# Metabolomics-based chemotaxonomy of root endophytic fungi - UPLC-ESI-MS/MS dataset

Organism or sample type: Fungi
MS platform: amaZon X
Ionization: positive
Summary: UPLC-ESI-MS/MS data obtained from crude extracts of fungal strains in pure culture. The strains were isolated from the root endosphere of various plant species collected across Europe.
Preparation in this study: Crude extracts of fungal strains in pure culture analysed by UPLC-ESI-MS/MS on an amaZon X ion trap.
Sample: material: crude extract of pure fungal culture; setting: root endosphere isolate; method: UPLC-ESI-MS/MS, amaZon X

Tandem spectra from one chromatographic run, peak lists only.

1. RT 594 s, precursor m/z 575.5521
(316.2561 4), (343.3126 7), (351.0824 6), (361.2587 4), (362.1506 3), (428.2520 10), (429.3296 45), (430.3330 9), (447.2761 71), (448.3527 23), (449.3386 3), (514.3309 8), (530.3020 100), (531.2885 29), (532.3651 7), (547.3357 3), (558.2994 73), (559.2988 19)

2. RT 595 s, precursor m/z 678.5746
(336.1733 8), (337.1367 2), (338.0698 2), (350.2012 2), (352.1049 4), (353.1686 3), (354.1555 13), (465.2257 6), (467.2099 7), (551.2424 4), (565.2418 14), (566.3260 3), (567.2286 100), (578.2303 8), (659.3711 28), (660.3318 14), (662.2114 4), (676.4716 3)

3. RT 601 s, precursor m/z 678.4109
(218.0694 14), (336.1231 38), (337.1245 10), (352.1243 63), (353.1166 8), (354.2297 9), (370.1159 12), (447.1424 8), (449.2135 15), (465.2001 14), (467.2775 7), (547.1860 11), (565.2234 100), (566.2188 18), (658.3602 7), (659.3571 47), (660.3100 36), (661.3014 20)

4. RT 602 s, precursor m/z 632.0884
(214.1134 28), (232.1056 49), (261.1158 13), (275.2135 63), (283.1076 16), (331.1505 20), (349.3278 12), (402.2282 39), (453.3092 15), (473.1871 11), (485.2639 15), (596.3228 16), (612.1808 14), (613.3245 25), (614.3145 100), (615.2953 49), (616.2745 43), (622.7406 11)

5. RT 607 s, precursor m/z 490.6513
(248.0537 3), (256.0744 6), (292.0742 6), (298.0740 2), (316.1849 5), (436.2655 19), (437.2669 12), (438.3623 2), (454.2823 72), (455.2503 36), (456.2932 9), (472.2527 100), (473.2582 38), (474.2850 9)

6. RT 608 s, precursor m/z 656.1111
(196.0786 8), (210.1062 9), (214.0827 3), (228.1376 5), (425.2975 3), (429.1307 3), (441.1955 2), (443.2378 4), (511.2288 3), (543.2614 9), (544.2356 2), (556.2733 26), (557.2643 7), (598.2395 5), (612.2067 5), (637.4030 3), (638.2972 100), (639.2798 24)

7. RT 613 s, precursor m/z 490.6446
(256.0634 5), (292.0632 5), (298.1435 2), (316.1008 4), (436.2656 14), (437.2483 7), (438.2596 2), (447.3651 4), (454.2631 75), (455.2936 31), (456.2862 9), (472.2762 100), (473.2506 41), (474.2943 9)

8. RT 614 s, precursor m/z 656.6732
(196.0492 3), (210.1237 6), (214.1121 5), (216.0998 4), (228.1466 5), (275.2075 3), (411.2268 5), (529.1959 4), (543.2534 5), (556.3082 28), (557.2147 7), (597.9548 4), (598.2570 15), (599.3093 3), (612.3480 6), (613.3741 3), (638.2876 100), (639.3134 32)

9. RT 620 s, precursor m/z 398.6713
(146.0451 2), (296.3281 9), (338.3255 100), (339.3397 15), (340.3421 4), (364.3582 3), (380.3508 94), (381.3185 28), (382.4301 5)

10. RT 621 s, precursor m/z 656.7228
(214.0887 18), (232.1073 16), (301.2589 41), (357.2718 19), (362.1271 10), (375.3507 13), (426.3542 16), (493.3132 12), (509.3531 10), (511.2175 17), (556.3118 12), (584.2753 11), (598.3177 10), (612.2651 19), (638.3315 78), (639.3771 40), (640.3021 100), (641.2618 21)

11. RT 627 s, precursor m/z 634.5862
(218.0847 13), (236.1268 3), (308.1440 31), (309.1404 4), (326.1859 3), (336.1407 84), (337.0951 19), (338.1336 3), (354.1418 6), (421.2042 39), (422.2007 9), (449.2029 17), (450.2140 3), (521.2155 100), (522.2236 30), (523.2083 4), (549.2655 60), (550.2850 15)

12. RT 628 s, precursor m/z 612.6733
(186.1094 19), (187.0643 4), (196.0756 100), (197.0787 9), (214.0776 54), (215.0205 5), (268.1358 3), (314.1042 5), (386.2350 5), (399.2080 20), (400.2070 11), (416.9568 3), (417.1873 3), (427.2368 8), (499.2382 38), (500.1793 9), (584.2712 18), (594.0927 4)

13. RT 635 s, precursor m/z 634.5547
(208.0358 3), (218.1209 6), (296.2976 3), (308.1012 25), (314.3572 5), (336.1025 68), (336.6563 4), (337.1762 18), (338.0978 3), (354.1042 4), (421.2025 31), (422.2539 8), (449.2340 10), (450.2163 4), (521.2290 100), (522.2847 26), (549.2182 51), (550.2692 11)

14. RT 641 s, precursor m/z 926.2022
(399.1957 8), (427.2531 2), (445.1853 2), (499.2067 12), (584.1935 6), (612.2785 100), (613.2617 22)

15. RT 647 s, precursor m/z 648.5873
(218.0697 11), (236.1428 4), (322.1331 36), (323.1467 11), (336.1550 85), (337.1401 20), (340.1627 4), (354.1839 7), (435.2184 40), (436.2502 9), (449.2464 19), (450.2138 4), (463.2433 5), (521.2550 3), (535.2277 100), (536.2234 23), (549.2427 56), (550.2415 10)

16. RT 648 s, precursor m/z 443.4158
(153.0634 3), (167.0649 70), (168.0648 11), (195.0586 4), (223.0352 3), (249.0547 2), (263.1740 2), (275.1096 2), (277.1275 4), (317.1416 3), (343.1811 3), (393.2867 3), (397.2742 3), (412.3311 6), (424.3008 19), (425.2806 100), (426.2245 30), (427.3403 3)

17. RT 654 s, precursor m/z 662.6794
(218.0800 10), (219.0836 2), (236.0992 4), (336.1282 86), (337.1176 15), (338.1090 5), (354.1445 8), (355.1800 2), (449.2321 30), (450.2416 8), (549.2321 100), (550.2183 22), (551.2697 6)

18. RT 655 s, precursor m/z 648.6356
(197.1781 42), (218.0271 39), (222.8662 34), (225.9905 38), (308.0217 65), (309.0844 31), (343.2091 25), (435.1362 89), (439.1945 47), (463.1928 50), (472.1781 26), (488.2094 30), (534.1155 31), (535.2604 100), (541.2092 40), (563.1161 38), (612.1195 25), (630.2285 80)

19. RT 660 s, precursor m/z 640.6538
(186.0219 7), (196.1252 100), (197.0621 12), (214.0885 49), (215.1200 6), (314.1624 6), (427.2297 33), (428.2341 5), (445.2165 2), (499.2771 2), (527.2599 42), (528.2491 12), (529.2919 2), (612.2944 20), (613.1840 3)

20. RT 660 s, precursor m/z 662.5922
(218.1021 10), (219.1579 2), (236.0950 2), (336.1310 90), (337.1796 16), (338.1232 2), (354.1049 10), (449.2179 31), (450.2446 8), (549.2435 100), (550.2562 19), (551.2117 3), (643.3270 4), (644.2423 3)

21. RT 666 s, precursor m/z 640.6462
(186.0947 7), (196.1113 100), (197.1042 13), (214.1024 62), (215.0595 6), (314.1907 6), (399.3056 3), (426.7440 2), (427.2557 35), (428.3004 6), (445.0977 6), (512.3312 2), (527.2556 41), (528.2684 20), (612.2043 22), (612.3187 3), (613.2781 9)

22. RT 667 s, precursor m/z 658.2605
(640.3367 100), (641.2803 38), (642.3053 12)

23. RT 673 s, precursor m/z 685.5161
(196.1155 10), (214.0997 7), (527.2433 2), (640.3050 100), (641.2711 23), (642.3291 2)

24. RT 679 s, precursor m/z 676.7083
(218.1041 15), (232.1396 7), (236.1006 5), (336.1618 99), (337.1582 18), (350.1783 45), (351.1654 8), (354.1588 7), (368.1759 5), (449.2117 17), (450.2054 4), (463.2353 31), (464.2411 10), (549.2437 55), (550.2675 13), (563.2818 100), (564.2469 25), (565.2167 5)

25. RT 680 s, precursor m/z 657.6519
(186.0491 3), (196.1372 30), (197.1137 12), (198.1354 7), (210.1019 22), (214.1057 12), (215.0792 4), (228.1758 4), (442.2350 3), (443.2503 4), (541.2673 5), (542.3099 4), (543.2731 7), (628.3474 10), (640.2888 100), (641.2743 17), (654.3116 17), (655.3467 6)

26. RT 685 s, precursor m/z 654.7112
(196.0904 72), (197.1926 8), (200.1008 11), (210.1166 100), (211.1893 11), (214.1204 39), (215.1716 6), (228.0884 19), (414.2191 5), (427.1559 9), (441.2940 19), (442.2884 13), (527.2332 15), (528.1715 7), (529.3154 6), (541.2740 43), (542.2893 12), (626.3270 22)

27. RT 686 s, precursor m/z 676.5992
(218.0779 8), (219.1382 3), (232.0848 7), (336.1377 82), (337.1796 12), (350.1683 48), (351.1759 11), (354.1489 11), (355.2084 3), (368.1784 8), (449.2159 17), (450.2428 4), (463.1887 36), (464.2000 8), (549.2582 41), (550.2249 9), (563.2604 100), (564.2532 22)

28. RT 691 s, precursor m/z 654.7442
(196.1286 100), (197.1302 7), (198.1457 5), (200.1678 8), (210.1436 89), (211.0925 14), (214.0779 52), (215.0847 10), (228.1226 33), (314.1056 5), (427.2484 20), (441.2169 47), (442.2496 5), (527.2224 23), (528.2817 5), (541.2405 39), (542.2601 12), (626.3034 30)

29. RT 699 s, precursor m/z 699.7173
(196.1283 6), (210.1349 10), (214.0823 5), (228.1606 2), (441.1697 2), (541.1675 3), (626.3078 3), (654.3154 100), (655.3037 32), (656.2575 6)

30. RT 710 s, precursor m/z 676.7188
(218.1380 7), (232.0854 11), (236.0964 7), (336.1450 81), (337.1815 14), (350.1528 46), (351.1488 8), (354.1023 6), (368.2065 5), (449.2437 13), (450.1869 3), (463.2127 20), (464.2183 4), (549.2079 39), (550.2014 8), (563.2517 100), (564.2700 16), (565.1989 5)

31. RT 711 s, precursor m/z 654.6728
(196.0998 96), (197.1093 11), (210.1161 100), (211.0782 12), (214.1039 48), (228.0580 22), (314.1524 6), (399.2097 5), (427.2186 16), (441.2007 31), (442.0699 5), (445.1951 7), (527.1871 17), (528.2406 9), (541.2547 39), (542.2114 13), (626.3047 22), (627.2719 11)

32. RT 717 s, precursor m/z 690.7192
(218.0599 5), (232.1561 11), (250.1559 7), (336.1263 40), (337.1315 7), (350.1726 100), (351.1501 17), (354.1275 6), (368.1975 9), (463.2673 26), (464.2359 5), (477.2028 15), (478.1924 4), (563.2421 88), (564.2543 19), (565.3031 6), (577.2919 43), (578.2611 12)

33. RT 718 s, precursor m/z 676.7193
(218.1343 16), (232.1743 10), (336.1771 74), (337.1485 11), (338.1240 3), (350.1043 40), (351.1141 6), (354.1726 6), (368.1606 4), (449.1888 13), (463.2182 27), (464.1849 7), (549.2416 36), (550.2661 14), (563.2778 100), (564.2699 29), (668.3509 21), (669.3499 15)

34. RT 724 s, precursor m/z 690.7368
(218.0910 7), (232.1361 26), (233.0857 4), (250.0952 8), (336.1037 43), (337.1330 9), (350.1594 100), (351.1022 20), (352.1408 7), (354.1086 4), (368.1443 8), (463.2334 35), (464.2051 6), (477.2375 14), (563.2616 97), (564.3060 22), (577.2806 50), (578.2617 16)

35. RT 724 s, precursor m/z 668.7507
(196.1150 24), (200.1590 4), (210.0998 100), (211.0786 14), (214.0908 13), (228.1481 25), (314.1622 4), (441.2428 18), (455.2407 9), (456.2593 4), (459.1159 9), (541.2452 23), (542.2180 9), (543.2626 4), (555.2740 16), (556.2058 6), (640.3864 8), (641.3352 4)

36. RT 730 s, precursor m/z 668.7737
(186.1116 3), (196.1077 22), (200.0724 7), (210.1430 100), (211.1769 10), (214.1069 17), (228.1268 46), (314.1733 3), (328.2043 3), (413.2200 4), (441.2289 14), (442.2468 4), (455.2589 10), (541.2831 32), (542.2458 7), (555.2872 11), (640.2968 11), (641.4455 3)

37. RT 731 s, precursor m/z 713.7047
(196.1366 3), (210.1096 17), (211.1197 2), (214.1123 2), (228.1111 5), (441.2805 2), (541.2812 4), (542.2597 3), (668.3396 100), (669.3168 30), (670.2547 5)

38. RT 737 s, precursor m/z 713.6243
(210.1310 19), (214.0914 2), (228.1441 5), (441.3076 4), (541.3027 4), (542.2247 2), (640.3339 3), (668.3165 100), (669.2860 25), (670.3495 3)

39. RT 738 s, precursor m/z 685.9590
(640.2774 5), (668.3594 100), (669.3126 42), (670.2608 4)

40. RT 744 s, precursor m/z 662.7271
(218.1200 5), (232.1658 5), (335.1728 10), (336.0965 36), (337.1630 8), (354.1290 5), (416.2263 7), (434.2227 89), (435.3000 18), (449.2054 19), (450.2817 4), (530.2918 6), (548.2905 100), (549.2375 78), (550.1930 11), (563.2990 20), (564.2461 5), (634.3571 6)

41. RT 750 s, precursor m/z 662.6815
(218.1307 5), (334.1986 3), (335.1385 9), (336.1445 25), (337.0486 4), (416.2589 8), (434.2516 76), (435.2372 18), (449.2396 20), (450.2270 5), (548.2623 100), (549.2418 60), (550.2531 10), (563.2045 9), (564.2769 5), (577.2845 6), (591.2825 6), (634.2866 6)

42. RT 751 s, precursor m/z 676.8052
(218.0771 12), (336.1127 68), (350.1473 38), (351.1689 9), (449.1535 11), (463.2469 33), (543.2546 8), (549.2506 40), (550.2484 15), (561.3362 9), (562.2678 16), (563.2479 100), (564.2760 23), (565.2970 9), (576.2545 11), (589.2494 13), (668.3297 19), (669.3352 9)

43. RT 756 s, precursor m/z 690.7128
(218.0865 8), (232.1314 17), (233.1061 6), (336.1458 49), (337.1528 9), (350.1646 93), (351.1660 21), (352.1730 5), (354.1412 7), (368.1563 10), (463.1963 23), (477.2881 18), (563.2699 100), (564.2781 24), (577.2844 50), (578.2633 13), (579.1935 4), (662.3050 4)

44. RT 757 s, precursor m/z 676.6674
(218.0706 12), (232.1098 11), (336.1708 65), (337.1599 15), (350.1886 39), (354.1355 13), (448.2720 26), (449.2789 17), (463.2473 27), (543.3603 14), (549.2615 39), (550.2842 10), (561.2786 10), (562.2742 35), (563.2922 100), (564.2867 23), (576.3286 13), (589.3014 22)

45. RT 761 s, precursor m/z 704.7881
(232.1235 15), (233.1412 2), (250.1171 4), (336.1873 2), (350.1427 92), (351.1558 18), (364.1553 8), (365.1970 4), (368.1982 12), (477.2543 35), (478.2688 8), (577.2578 100), (578.2374 25), (579.3120 4), (590.3027 3), (591.3240 6), (592.2746 3)

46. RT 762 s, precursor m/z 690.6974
(232.0946 16), (336.1382 49), (337.1370 13), (350.1668 90), (351.1680 15), (354.2258 5), (368.1771 11), (410.1857 4), (463.2353 29), (464.2975 7), (477.2673 17), (561.2761 4), (563.2623 100), (564.2398 23), (577.2614 48), (578.2397 8), (682.3167 10), (683.3328 8)

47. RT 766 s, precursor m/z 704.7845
(232.1172 14), (233.1586 3), (250.1100 5), (350.1292 99), (351.1171 12), (364.1584 9), (365.1785 2), (368.1803 9), (477.2637 22), (478.2649 5), (495.1649 3), (577.2877 100), (578.2700 20), (579.2605 3), (591.3120 7)

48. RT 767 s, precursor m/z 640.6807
(414.2029 10), (415.2297 5), (442.2466 49), (442.9373 5), (443.2353 17), (445.2760 5), (540.3315 3), (541.2363 100), (542.2094 22), (612.3466 12), (613.2552 3)

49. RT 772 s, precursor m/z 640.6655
(196.1033 3), (210.1163 4), (414.2002 9), (415.2605 4), (416.2906 4), (431.2343 5), (442.1919 52), (442.8999 4), (443.2290 22), (445.2738 7), (540.3419 4), (540.5901 4), (541.2433 100), (542.2279 21), (612.3487 14), (613.3430 6), (622.5841 10), (623.6193 4)

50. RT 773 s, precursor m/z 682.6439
(200.1235 8), (210.1465 100), (211.1522 11), (224.1825 2), (228.1307 38), (328.1394 6), (455.2269 22), (456.2228 4), (473.1256 3), (555.3018 42), (556.2479 11), (654.3650 7), (677.2651 6)

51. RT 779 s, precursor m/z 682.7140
(200.0140 4), (210.1261 100), (211.1035 11), (228.1248 40), (229.1691 3), (328.1523 4), (455.2581 20), (456.2426 3), (473.1721 4), (555.2819 36), (556.3082 7), (565.3225 3), (566.2640 3), (611.2789 3), (654.3447 9), (676.3023 3), (678.3212 8), (679.2758 3)

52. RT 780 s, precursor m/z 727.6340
(210.1356 24), (228.1060 10), (368.3932 5), (435.3299 4), (453.2958 5), (455.2798 7), (473.1675 2), (555.3186 6), (556.3375 3), (654.3535 2), (682.3365 100), (683.3157 29), (707.3210 2), (708.3665 2)

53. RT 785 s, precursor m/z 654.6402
(210.1372 100), (211.1426 11), (346.1729 5), (445.2329 92), (446.1924 17), (456.2395 14), (457.2018 4), (636.3243 2)

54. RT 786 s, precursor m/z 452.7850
(184.1814 43), (295.1078 46), (296.3018 36), (309.0838 84), (310.3146 81), (311.1726 23), (313.3456 100), (325.1071 31), (408.3802 28), (410.2766 52), (411.1894 59), (413.1960 66), (431.9830 27), (433.4236 25), (434.0231 22), (434.3280 56), (435.4072 43), (436.3853 41)

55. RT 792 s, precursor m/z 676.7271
(232.0743 4), (303.1599 3), (349.1793 11), (353.1249 4), (402.2190 3), (417.2711 4), (430.2701 3), (448.2487 78), (449.2690 25), (450.1256 3), (463.2575 9), (467.1738 4), (544.2882 5), (562.2761 100), (563.2601 28), (577.2302 9), (591.2223 6), (648.3646 7)

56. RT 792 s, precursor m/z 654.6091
(210.1246 100), (211.0634 9), (346.1893 8), (445.2206 76), (446.2131 15), (447.2893 2), (456.2246 15), (457.1373 3), (497.2139 3)

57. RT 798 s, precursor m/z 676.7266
(232.0860 5), (291.2260 4), (303.2266 8), (349.2017 10), (417.2861 5), (430.2784 7), (448.2705 94), (449.2547 22), (450.3034 5), (463.1996 9), (464.2300 4), (477.2182 4), (562.2820 100), (563.2617 34), (564.2350 5), (577.2216 9), (591.3116 5), (648.2925 6)

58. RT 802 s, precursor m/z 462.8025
(148.0590 36), (149.0791 4), (166.0831 100), (167.0668 13)

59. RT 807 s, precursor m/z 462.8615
(148.0800 21), (148.9850 7), (166.0604 100), (167.0179 17), (345.3031 2), (355.1530 2), (370.3657 3), (397.7404 2), (417.8971 3), (444.4044 3), (446.1243 2), (446.4008 10)

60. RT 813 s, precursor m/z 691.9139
(232.0652 3), (317.2014 3), (350.1044 3), (363.2090 4), (444.1899 3), (462.2954 66), (463.2969 21), (464.2952 4), (477.2915 5), (478.2849 5), (558.2755 3), (563.3034 3), (576.2903 100), (577.2776 36), (578.2974 10), (591.2732 8), (605.2499 4), (662.3681 4)
